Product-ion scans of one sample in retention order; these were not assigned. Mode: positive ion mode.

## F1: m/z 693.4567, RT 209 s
181.159: 18% | 279.230: 10% | 290.081: 10% | 367.276: 10% | 428.138: 19% | 581.427: 13% | 619.433: 15% | 659.384: 48% | 674.504: 12% | 693.455: 100%

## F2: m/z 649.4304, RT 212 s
185.077: 17% | 306.247: 13% | 307.261: 31% | 487.213: 22% | 549.220: 5% | 551.315: 6% | 567.299: 12% | 591.266: 22% | 631.491: 12% | 649.422: 100%

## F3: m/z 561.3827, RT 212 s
171.062: 60% | 255.234: 34% | 438.210: 19% | 501.234: 100% | 502.241: 62% | 519.318: 23%

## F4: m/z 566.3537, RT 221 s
104.107: 100% | 184.069: 7% | 508.284: 34% | 566.354: 46%

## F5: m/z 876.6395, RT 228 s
330.907: 16% | 558.417: 14% | 858.565: 31% | 876.628: 100%

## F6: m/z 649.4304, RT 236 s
86.096: 23% | 184.072: 100% | 337.267: 21% | 350.272: 6% | 496.333: 6% | 557.256: 15% | 601.408: 12% | 649.423: 15%

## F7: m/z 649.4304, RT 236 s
89.057: 7% | 184.074: 100% | 307.261: 19% | 323.199: 7% | 350.206: 7% | 357.067: 5% | 359.202: 12% | 439.344: 7% | 509.428: 10% | 567.246: 9% | 568.331: 7% | 614.328: 4% | 649.430: 59%

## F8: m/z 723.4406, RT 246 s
373.211: 73% | 389.184: 4% | 714.483: 5% | 723.437: 100%

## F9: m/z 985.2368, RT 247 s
69.069: 9% | 115.074: 18% | 159.137: 15% | 175.132: 15% | 350.258: 8% | 382.279: 10% | 444.834: 13% | 631.751: 6% | 674.510: 11% | 895.515: 10% | 976.674: 16% | 985.231: 100%

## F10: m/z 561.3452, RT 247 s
86.097: 4% | 104.107: 100% | 503.254: 65%

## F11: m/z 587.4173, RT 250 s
60.081: 4% | 85.103: 7% | 104.107: 100% | 178.876: 5% | 199.133: 26% | 200.116: 10% | 200.137: 6% | 373.215: 4% | 529.261: 14% | 559.385: 10% | 587.419: 35%

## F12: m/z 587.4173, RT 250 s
89.057: 34% | 104.106: 100% | 373.210: 25% | 458.295: 16% | 505.211: 19% | 529.273: 61% | 587.412: 84%

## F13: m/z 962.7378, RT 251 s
62.061: 100% | 412.913: 12% | 464.311: 32% | 482.325: 69% | 500.162: 10% | 599.339: 19% | 692.396: 24% | 870.537: 4%

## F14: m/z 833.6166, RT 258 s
199.130: 10% | 226.143: 24% | 309.282: 20% | 441.263: 20% | 532.364: 5% | 816.449: 26% | 833.615: 100%

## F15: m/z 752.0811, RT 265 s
100.084: 30% | 101.096: 37% | 115.112: 21% | 176.136: 12% | 202.108: 45% | 231.190: 29% | 308.250: 27% | 425.318: 16% | 541.411: 11% | 569.354: 16% | 743.559: 28% | 752.075: 100%

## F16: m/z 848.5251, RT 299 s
73.064: 41% | 86.097: 18% | 117.090: 18% | 131.068: 21% | 162.953: 17% | 171.105: 10% | 184.074: 15% | 207.133: 30% | 215.147: 10% | 241.190: 10% | 311.234: 8% | 385.273: 100% | 418.798: 17% | 425.144: 10% | 441.989: 18% | 504.362: 17% | 521.266: 17% | 848.523: 22%

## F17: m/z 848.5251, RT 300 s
104.108: 12% | 209.129: 12% | 223.134: 8% | 227.176: 15% | 385.273: 100% | 387.288: 5% | 451.322: 10% | 465.566: 7% | 803.539: 5% | 831.481: 3% | 831.574: 4%

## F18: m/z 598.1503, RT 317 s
73.047: 15% | 81.080: 10% | 117.068: 13% | 126.081: 9% | 207.033: 18% | 209.048: 30% | 223.061: 26% | 268.214: 15% | 281.053: 100% | 282.052: 22% | 283.046: 6% | 341.017: 38% | 341.052: 25% | 355.069: 16% | 400.985: 31% | 475.008: 24% | 489.061: 16% | 490.057: 28%

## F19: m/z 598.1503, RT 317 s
119.084: 13% | 149.101: 19% | 207.032: 11% | 223.064: 15% | 224.063: 11% | 239.234: 19% | 281.048: 100% | 286.248: 16% | 297.075: 27% | 313.272: 11% | 341.013: 16% | 341.054: 23% | 355.069: 12% | 401.983: 14% | 415.037: 18% | 474.997: 33% | 489.054: 39% | 505.096: 18%

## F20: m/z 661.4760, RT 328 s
117.073: 96% | 375.995: 60% | 568.072: 100% | 600.904: 75% | 613.493: 100% | 643.400: 40% | 644.470: 53%

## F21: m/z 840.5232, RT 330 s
87.100: 21% | 184.074: 21% | 357.670: 15% | 371.097: 8% | 386.800: 12% | 582.104: 11% | 623.507: 15% | 657.433: 10% | 781.419: 100%

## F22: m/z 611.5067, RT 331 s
71.087: 6% | 73.045: 6% | 207.032: 13% | 207.099: 8% | 223.064: 77% | 265.018: 6% | 266.999: 11% | 281.052: 100% | 297.084: 13% | 341.018: 6% | 355.069: 95% | 371.100: 11% | 400.985: 13% | 415.037: 12% | 489.054: 8%

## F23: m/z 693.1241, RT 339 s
147.067: 100% | 354.919: 81%

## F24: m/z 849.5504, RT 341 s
73.048: 11% | 86.096: 7% | 184.073: 7% | 207.031: 4% | 221.083: 5% | 223.063: 15% | 266.999: 8% | 281.051: 38% | 341.016: 13% | 355.071: 100% | 371.102: 70% | 415.036: 8% | 429.088: 50% | 445.121: 20% | 503.105: 7% | 645.492: 3% | 667.467: 24% | 791.458: 31%

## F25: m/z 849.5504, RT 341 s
86.095: 4% | 149.045: 7% | 221.087: 8% | 223.063: 11% | 281.051: 19% | 297.082: 29% | 341.017: 11% | 355.070: 100% | 371.101: 87% | 389.109: 4% | 429.086: 21% | 445.120: 67% | 503.109: 11% | 519.134: 15% | 577.122: 8% | 667.476: 7% | 791.457: 10% | 815.211: 15%

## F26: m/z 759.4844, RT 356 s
81.067: 8% | 125.000: 8% | 184.075: 7% | 185.077: 10% | 223.070: 12% | 281.049: 36% | 295.107: 4% | 326.963: 13% | 341.013: 7% | 354.987: 5% | 355.068: 100% | 371.099: 30% | 415.034: 4% | 418.014: 3% | 429.088: 34% | 445.118: 8% | 490.044: 9%

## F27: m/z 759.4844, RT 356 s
185.074: 18% | 221.083: 15% | 223.061: 12% | 297.082: 17% | 355.071: 68% | 371.100: 100% | 373.082: 3% | 415.034: 11% | 429.088: 49% | 445.120: 28% | 534.974: 5% | 563.071: 4% | 580.104: 15% | 653.120: 8%

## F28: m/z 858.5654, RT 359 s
184.072: 100% | 185.076: 44% | 207.994: 7% | 672.495: 8% | 673.546: 5% | 718.487: 5% | 771.493: 5% | 776.511: 5% | 799.470: 9%

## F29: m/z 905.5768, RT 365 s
184.073: 91% | 517.266: 11% | 905.586: 100%

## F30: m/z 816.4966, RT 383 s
79.053: 35% | 184.075: 93% | 185.074: 33% | 188.083: 32% | 222.085: 14% | 274.258: 27% | 275.064: 19% | 297.049: 16% | 503.098: 10% | 633.513: 9% | 675.540: 100% | 676.529: 13% | 716.521: 7% | 757.493: 32% | 758.506: 19% | 758.566: 17% | 773.450: 25% | 816.491: 72%

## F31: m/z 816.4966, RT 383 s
98.985: 20% | 119.084: 25% | 184.069: 12% | 355.067: 18% | 365.296: 26% | 675.535: 100% | 757.513: 7% | 758.497: 22% | 758.574: 20% | 776.593: 65% | 816.496: 92%

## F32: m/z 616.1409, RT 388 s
225.081: 39% | 358.066: 100% | 359.070: 79% | 360.073: 50% | 373.097: 93% | 417.039: 10%

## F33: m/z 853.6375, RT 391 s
86.096: 21% | 184.073: 100% | 268.995: 9% | 357.062: 3%

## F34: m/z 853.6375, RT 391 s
184.072: 100% | 277.114: 28% | 814.956: 25%

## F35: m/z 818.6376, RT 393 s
77.040: 3% | 83.048: 8% | 88.047: 5% | 117.066: 7% | 121.103: 4% | 147.115: 5% | 184.073: 85% | 326.961: 5% | 476.999: 3% | 565.047: 4% | 677.549: 100% | 678.552: 25% | 760.583: 28% | 761.579: 11% | 782.559: 3%

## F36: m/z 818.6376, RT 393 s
83.083: 7% | 184.072: 20% | 354.277: 3% | 677.548: 100% | 678.552: 16% | 679.758: 4% | 760.580: 71% | 761.588: 17%

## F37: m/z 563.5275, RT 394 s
60.045: 6% | 252.269: 13% | 264.269: 100% | 282.280: 16% | 546.524: 10%

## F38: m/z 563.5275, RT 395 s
264.270: 44% | 300.287: 3% | 528.515: 12% | 546.524: 100%

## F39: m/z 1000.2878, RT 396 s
175.112: 17% | 222.082: 19% | 281.048: 23% | 341.018: 10% | 355.071: 66% | 371.101: 100% | 429.091: 13% | 430.522: 7% | 445.119: 57% | 475.005: 19% | 639.094: 18%

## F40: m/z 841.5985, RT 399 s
184.074: 96% | 659.531: 28% | 660.555: 10% | 782.521: 38% | 783.524: 100% | 783.567: 35% | 841.587: 28%

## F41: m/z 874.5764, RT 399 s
309.115: 2% | 384.140: 3% | 682.112: 3% | 711.102: 3% | 815.484: 14% | 857.677: 5% | 874.573: 100%

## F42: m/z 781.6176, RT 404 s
124.998: 7% | 141.067: 6% | 184.069: 7% | 489.054: 4% | 507.376: 4% | 601.572: 5% | 641.550: 18% | 722.537: 5% | 723.551: 5% | 781.619: 100%

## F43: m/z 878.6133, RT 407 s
184.073: 23% | 281.052: 5% | 341.057: 33% | 342.013: 14% | 415.029: 11% | 416.038: 10% | 432.093: 18% | 471.135: 21% | 503.111: 16% | 534.124: 9% | 599.519: 5% | 612.465: 25% | 625.042: 6% | 789.622: 16% | 819.526: 46% | 861.604: 19% | 878.612: 100%

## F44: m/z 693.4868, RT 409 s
100.114: 91% | 437.344: 100% | 600.104: 63% | 689.630: 36%

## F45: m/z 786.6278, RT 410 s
86.097: 14% | 121.052: 4% | 184.073: 100% | 221.084: 14% | 595.093: 6% | 606.582: 24% | 726.157: 6% | 768.632: 49%

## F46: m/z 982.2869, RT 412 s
147.060: 23% | 199.132: 29% | 217.080: 28% | 237.076: 17% | 281.046: 17% | 281.067: 32% | 298.081: 27% | 336.222: 31% | 355.068: 100% | 371.101: 64% | 372.110: 19% | 429.088: 55% | 430.089: 10% | 445.115: 20% | 520.136: 19% | 759.032: 18% | 785.141: 10% | 964.165: 11%

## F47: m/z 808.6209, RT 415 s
69.045: 100% | 184.073: 59% | 185.099: 14% | 199.134: 78% | 257.228: 38% | 553.425: 28% | 628.599: 62% | 644.530: 68% | 649.632: 20% | 749.566: 40% | 791.648: 22%

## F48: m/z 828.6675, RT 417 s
146.981: 13% | 184.072: 100% | 264.267: 25% | 265.268: 20% | 282.277: 40% | 395.349: 27% | 397.116: 21% | 407.375: 5% | 563.402: 32% | 630.617: 20% | 645.483: 29% | 647.606: 9% | 768.553: 25% | 769.489: 56% | 810.667: 18% | 811.586: 14% | 828.676: 23%

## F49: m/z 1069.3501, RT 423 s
135.078: 14% | 221.086: 15% | 250.964: 9% | 266.996: 5% | 281.049: 43% | 341.018: 24% | 355.068: 87% | 371.102: 100% | 415.032: 6% | 429.091: 22% | 445.120: 66% | 495.411: 7% | 503.108: 15% | 519.132: 3% | 560.171: 6% | 757.029: 5%

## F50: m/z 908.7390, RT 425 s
73.047: 29% | 147.065: 16% | 207.032: 12% | 221.084: 56% | 222.085: 15% | 223.083: 14% | 281.051: 35% | 282.052: 18% | 283.048: 19% | 295.102: 17% | 341.018: 25% | 355.070: 100% | 356.070: 50% | 357.069: 53% | 429.089: 92% | 430.089: 89% | 431.088: 91% | 432.088: 12%

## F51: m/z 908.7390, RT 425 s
147.066: 6% | 221.085: 14% | 222.083: 11% | 223.083: 14% | 281.051: 17% | 283.050: 14% | 295.104: 17% | 341.016: 9% | 343.016: 8% | 355.070: 64% | 356.070: 33% | 357.069: 39% | 429.089: 100% | 430.090: 57% | 431.087: 93% | 432.089: 10% | 505.105: 10% | 891.227: 9%

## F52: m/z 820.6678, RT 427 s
85.100: 16% | 184.072: 70% | 269.164: 5% | 297.102: 13% | 521.420: 17% | 547.480: 16% | 660.369: 8% | 820.660: 100%

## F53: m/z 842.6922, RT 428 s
179.144: 16% | 184.073: 100% | 185.078: 6% | 506.361: 6% | 657.577: 12%

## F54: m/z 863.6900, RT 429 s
239.166: 4% | 249.185: 8% | 342.053: 10% | 356.072: 9% | 433.024: 8% | 557.172: 9% | 564.436: 14% | 585.447: 10% | 680.639: 20% | 681.628: 19% | 804.623: 18% | 805.626: 16% | 861.059: 7% | 863.687: 100%

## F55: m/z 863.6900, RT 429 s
680.621: 8% | 700.678: 7% | 788.610: 6% | 804.617: 5% | 863.683: 100%

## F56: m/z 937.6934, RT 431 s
67.054: 44% | 71.059: 72% | 121.051: 43% | 217.192: 25% | 281.047: 25% | 338.282: 19% | 339.288: 44% | 349.261: 19% | 600.501: 18% | 602.526: 21% | 624.505: 29% | 625.357: 29% | 852.667: 10% | 902.725: 29% | 937.689: 100%

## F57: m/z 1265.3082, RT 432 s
73.046: 35% | 207.032: 36% | 221.082: 46% | 223.079: 17% | 281.050: 24% | 341.018: 28% | 355.071: 53% | 356.071: 100% | 357.073: 28% | 371.100: 55% | 430.089: 15% | 431.090: 42% | 445.122: 24% | 446.119: 17% | 447.124: 15% | 563.118: 23% | 638.095: 29% | 1188.310: 24%

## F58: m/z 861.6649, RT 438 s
60.044: 14% | 67.052: 21% | 184.072: 40% | 190.136: 8% | 231.176: 16% | 253.214: 21% | 421.791: 44% | 516.416: 42% | 541.420: 20% | 543.433: 21% | 547.471: 15% | 549.489: 15% | 569.449: 10% | 571.469: 17% | 578.513: 12% | 589.482: 9% | 826.698: 9% | 861.658: 100%

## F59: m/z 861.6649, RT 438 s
323.256: 6% | 548.479: 5% | 563.467: 7% | 565.411: 14% | 566.013: 5% | 567.396: 4% | 577.519: 8% | 579.460: 7% | 597.485: 10% | 602.525: 4% | 843.725: 3% | 844.716: 5% | 861.662: 100%

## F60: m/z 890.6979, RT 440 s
119.084: 17% | 149.128: 14% | 311.259: 33% | 581.495: 20% | 594.457: 49% | 595.464: 25% | 616.505: 23% | 758.882: 12% | 832.641: 10% | 843.587: 8% | 855.734: 17% | 890.692: 100%

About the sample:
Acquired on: 6560 Q-TOF LC/MS
Study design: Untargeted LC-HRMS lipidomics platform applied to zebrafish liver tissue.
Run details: run type: pooled QC
Title: Lipidomics of zebrafish liver tissues
